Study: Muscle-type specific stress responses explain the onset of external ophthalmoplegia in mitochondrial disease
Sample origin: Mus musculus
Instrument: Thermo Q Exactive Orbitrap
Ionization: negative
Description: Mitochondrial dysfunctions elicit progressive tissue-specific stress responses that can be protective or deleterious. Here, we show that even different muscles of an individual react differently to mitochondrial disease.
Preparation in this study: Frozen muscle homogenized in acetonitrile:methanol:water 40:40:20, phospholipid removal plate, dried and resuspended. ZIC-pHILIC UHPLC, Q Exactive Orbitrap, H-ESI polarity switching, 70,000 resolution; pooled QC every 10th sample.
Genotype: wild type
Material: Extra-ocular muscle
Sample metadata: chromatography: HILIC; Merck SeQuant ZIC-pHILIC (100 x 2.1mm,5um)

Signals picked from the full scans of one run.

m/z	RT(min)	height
237.124	14.66	2.6e5
133.014	14.68	2.5e5
103.015	14.72	2.4e5
112.052	14.82	1.7e6
62.013	14.84	3.3e5
164.072	14.84	2.0e5
101.025	14.86	3.1e5
114.056	14.92	2.1e5
131.083	14.94	9.6e5
87.045	14.94	2.0e5
60.981	15.00	3.2e6
98.967	15.00	2.2e5
116.960	15.02	2.5e6
88.041	15.04	8.9e5
133.014	15.04	3.8e5
103.040	15.04	2.5e5
199.170	15.06	2.0e5
103.015	15.08	2.7e5
74.025	15.08	2.2e5
91.040	15.12	9.3e5
118.958	15.12	2.6e5
60.998	15.22	2.5e6
101.025	15.22	3.4e5
338.989	15.22	2.5e5
91.649	15.30	1.6e5
179.056	15.32	2.5e5
134.961	15.36	2.4e5
117.020	15.36	2.2e5
78.959	15.36	1.9e5
62.013	15.37	2.0e5
60.021	15.39	2.7e5
98.967	15.41	2.2e5
112.938	15.45	4.0e6
114.933	15.47	5.9e5
111.930	15.47	3.8e5
59.985	15.47	2.8e5
103.015	15.47	2.6e5
338.989	15.49	2.8e5
150.893	15.53	2.7e5
129.092	15.57	2.4e5
198.906	15.57	1.9e5
84.009	15.63	1.1e6
338.989	15.65	3.5e5
213.079	15.65	3.5e5
129.020	15.65	1.9e5
94.994	15.69	2.9e5
172.917	15.75	2.2e5
91.649	15.81	1.8e5
60.021	15.85	2.7e5
101.025	15.87	2.7e5
72.970	15.87	2.4e5
59.997	15.89	2.2e5
94.994	15.91	3.1e5
59.025	15.93	2.0e5
227.202	15.97	3.3e5
117.020	16.01	1.8e5
74.025	16.07	2.3e5
145.098	16.15	3.5e6
237.124	16.15	4.5e5
147.030	16.16	2.6e5
61.005	16.20	4.0e6
134.961	16.20	2.3e5
133.014	16.22	3.3e5
179.056	16.30	2.4e5
213.079	16.32	2.1e5
98.967	16.42	2.6e5
85.030	16.44	3.1e5
59.025	16.50	1.8e5
117.020	16.54	2.5e5
213.078	16.54	2.3e5
74.025	16.54	2.3e5
73.030	16.54	1.9e5
56.996	16.54	1.7e5
60.998	16.56	2.0e6
61.007	16.60	1.7e6
91.649	16.60	1.8e5
237.124	16.68	3.0e5
284.268	16.70	3.2e5
74.994	16.72	6.9e5
59.985	16.82	3.4e5
101.061	16.84	5.1e5
199.170	16.88	2.3e5
131.083	16.90	5.0e5
237.124	16.90	3.3e5
213.078	16.90	2.8e5
100.986	16.92	2.5e5
74.025	16.94	3.2e5
134.961	16.94	2.7e5
110.073	16.95	3.8e5
227.201	16.97	2.5e5
338.989	16.99	1.9e5
171.139	17.01	2.0e5
112.052	17.05	1.2e6
59.985	17.05	2.6e5
60.997	17.07	1.3e6
60.988	17.09	2.0e6
60.998	17.11	2.1e6
61.005	17.21	6.1e5
60.991	17.25	3.7e6
60.998	17.25	2.9e6
